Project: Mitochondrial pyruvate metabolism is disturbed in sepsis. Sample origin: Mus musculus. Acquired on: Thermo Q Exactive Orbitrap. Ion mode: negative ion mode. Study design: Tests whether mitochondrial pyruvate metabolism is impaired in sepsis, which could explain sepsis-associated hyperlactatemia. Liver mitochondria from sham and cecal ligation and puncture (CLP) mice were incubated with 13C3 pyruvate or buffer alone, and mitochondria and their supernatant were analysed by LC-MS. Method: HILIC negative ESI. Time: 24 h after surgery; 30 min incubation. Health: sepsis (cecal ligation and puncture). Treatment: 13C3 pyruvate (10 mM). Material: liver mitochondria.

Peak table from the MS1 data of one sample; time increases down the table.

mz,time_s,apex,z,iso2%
250.107,1198,4.2e6,1,-
214.108,1198,2.6e6,-,-
230.529,1198,6.9e5,-,-
130.944,1203,1.2e7,-,-
147.030,1204,1.5e6,-,-
100.077,1204,5.2e5,-,-
169.087,1206,1.3e6,-,-
147.030,1207,1.4e6,-,-
116.928,1207,1.3e7,-,-
125.097,1207,8.0e5,-,-
141.017,1208,1.4e7,-,-
130.944,1208,1.1e7,1,-
147.041,1208,1.2e6,-,-
621.037,1211,1.1e6,-,-
256.227,1211,7.7e5,-,-
154.124,1211,1.0e6,-,-
130.944,1212,1.1e7,-,-
116.928,1213,1.2e7,-,-
141.017,1218,1.4e7,-,-
116.928,1218,1.2e7,-,-
147.030,1218,1.5e6,-,-
200.129,1221,4.2e6,1,-
189.076,1222,5.4e5,-,-
130.944,1226,1.2e7,-,-
159.102,1228,1.4e7,-,-
130.944,1230,1.1e7,-,-
147.030,1230,1.5e6,-,-
141.017,1230,1.3e7,-,-
303.136,1231,5.4e5,-,-
116.928,1235,1.2e7,-,-
147.030,1235,1.4e6,-,-
318.509,1237,1.0e6,2,-
639.033,1238,1.1e6,1,-
345.084,1238,5.5e5,-,-
88.988,1239,8.5e5,-,-
660.011,1239,6.5e5,-,-
134.894,1239,5.6e5,-,-
141.017,1239,1.1e7,-,-
191.019,1239,2.6e6,1,-
806.128,1239,4.9e5,-,-
638.030,1240,6.9e6,-,-
182.118,1240,5.7e6,-,-
784.147,1240,5.2e6,1,8
505.988,1240,6.0e5,-,-
182.118,1241,5.8e6,1,-
116.928,1244,1.1e7,-,-
147.030,1244,1.3e6,-,-
272.113,1244,1.0e6,-,-
96.960,1244,5.5e5,-,-
141.017,1246,1.0e7,-,-
277.154,1246,2.1e6,-,-
159.101,1246,2.0e6,-,-
241.105,1246,1.3e6,-,-
159.106,1246,7.4e5,-,-
182.118,1249,5.3e6,-,-
142.123,1250,9.4e6,-,-
184.097,1252,3.3e6,1,-
295.201,1253,7.7e5,-,-
142.123,1254,1.2e7,-,-
280.209,1254,5.6e5,-,-
730.157,1254,1.2e6,1,-
122.061,1255,7.1e5,-,-
279.206,1256,3.2e6,-,-
339.226,1256,1.9e6,1,-
159.106,1256,5.9e5,-,-
137.084,1256,5.7e5,-,-
130.944,1257,1.2e7,-,-
116.928,1257,1.1e7,-,-
141.017,1257,1.1e7,-,-
147.030,1257,1.4e6,-,-
168.066,1257,1.1e6,-,-
253.118,1257,5.5e5,-,-
143.127,1258,1.2e6,-,-
187.116,1258,7.0e5,-,-
168.103,1259,7.9e5,-,-
253.191,1259,6.9e5,-,-
186.113,1260,7.3e6,-,-
144.103,1260,9.7e5,-,-
256.118,1260,2.0e6,1,-
744.081,1263,1.7e6,-,-
313.211,1264,1.5e6,1,-
424.153,1265,9.3e5,1,-
130.944,1266,1.3e7,-,-
187.061,1266,1.1e6,-,-
371.536,1266,6.1e5,-,-
185.027,1268,4.6e6,-,-
212.165,1270,3.6e6,1,-
302.195,1270,7.2e5,-,-
130.944,1272,1.2e7,-,-
326.195,1273,1.1e6,-,-
113.097,1274,5.3e6,-,-
272.185,1275,1.7e6,-,-
312.180,1276,7.9e5,1,-
271.154,1276,6.8e5,-,-
243.123,1276,6.7e5,-,-
130.944,1276,1.3e7,-,-
227.128,1277,2.2e6,-,-
147.030,1277,1.4e6,-,-
352.156,1278,1.4e6,-,-
252.123,1278,1.4e6,-,-
215.092,1278,5.8e5,-,-
286.237,1278,1.9e6,-,-
130.944,1279,1.3e7,-,-
665.053,1280,6.8e5,1,23
663.047,1280,5.2e5,1,-
130.944,1282,1.4e7,-,-
113.097,1282,7.9e6,1,-
239.089,1282,7.3e5,-,-
143.071,1284,2.7e6,-,-
214.144,1284,2.1e6,-,-
90.019,1286,7.1e6,-,-
246.134,1286,8.2e5,-,-
269.113,1286,6.3e5,-,-
130.944,1287,1.4e7,1,-
210.149,1287,1.1e7,1,-
87.009,1287,6.6e6,-,-
115.040,1287,4.8e6,-,-
244.118,1288,1.2e6,1,-
130.087,1289,6.1e5,-,-
244.154,1291,1.2e7,1,-
214.108,1291,2.4e6,-,-
208.134,1295,2.5e6,-,-
174.077,1296,6.0e5,-,-
464.104,1296,6.3e5,-,-
298.237,1296,6.0e5,-,-
395.147,1298,7.1e5,-,-
173.081,1298,3.4e6,-,-
298.128,1298,7.4e5,-,-
821.181,1300,8.7e5,-,-
216.123,1303,1.1e6,1,-
242.102,1303,8.2e5,-,-
128.108,1304,1.8e6,-,-
171.102,1304,4.8e6,1,-
184.097,1304,4.3e6,1,-
277.154,1307,1.6e6,1,-
317.206,1308,5.5e5,-,-
441.295,1308,5.4e5,-,-
130.944,1310,1.4e7,-,-
153.055,1310,2.0e6,-,-
192.139,1310,1.5e6,-,-
289.183,1311,1.9e6,-,-
157.106,1311,1.2e6,-,-
264.136,1313,7.7e5,-,-
288.180,1314,1.2e7,-,-
274.165,1314,1.9e6,-,-
230.139,1314,1.3e6,-,-
130.944,1317,1.3e7,-,-
194.118,1317,8.2e5,-,-
280.154,1317,8.6e5,-,-
130.944,1321,1.2e7,-,-
211.097,1322,5.3e5,-,-
311.138,1324,1.1e6,-,-
272.185,1325,5.9e6,1,-
285.225,1328,7.1e5,-,-
284.221,1330,4.2e6,-,-
199.097,1330,8.2e5,-,-
159.122,1330,6.2e5,-,-
273.181,1331,6.3e5,-,-
158.118,1332,6.9e6,-,-
185.081,1332,3.0e6,-,-
125.061,1332,2.0e6,-,-
230.102,1333,5.1e6,1,-
198.113,1333,2.2e6,-,-
325.247,1333,4.9e5,-,-
286.237,1333,2.2e6,-,-
168.139,1333,2.0e6,1,-
116.928,1335,1.0e7,-,-
154.124,1335,7.3e5,-,-
268.118,1335,3.3e6,1,-
227.176,1335,1.3e6,-,-
231.170,1335,5.1e5,-,-
196.061,1336,3.9e6,-,-
201.124,1336,1.3e6,-,-
766.105,1337,3.1e6,1,-
382.548,1337,2.0e6,-,-
226.108,1337,1.6e6,1,-
224.128,1339,4.4e6,1,-
174.113,1339,1.2e6,-,-
255.134,1340,6.5e5,-,-
99.009,1342,1.1e6,-,-
240.123,1344,4.8e6,-,-
142.087,1346,3.8e6,1,-
237.160,1346,9.0e5,-,-
212.978,1346,5.8e5,-,-
168.989,1346,1.2e6,-,-
241.127,1346,6.2e5,-,-
314.268,1347,7.6e5,-,-
254.084,1348,7.9e5,-,-
116.928,1349,1.1e7,-,-
283.165,1349,5.4e5,-,-
213.124,1350,2.5e6,-,-
266.138,1352,1.4e6,1,-
130.944,1352,1.4e7,-,-
147.030,1352,1.1e6,-,-
283.117,1353,1.0e6,-,-
271.246,1354,1.0e6,-,-
116.928,1354,1.1e7,-,-
210.169,1354,9.7e5,-,-
209.118,1355,8.1e5,-,-
274.201,1355,1.2e6,1,-
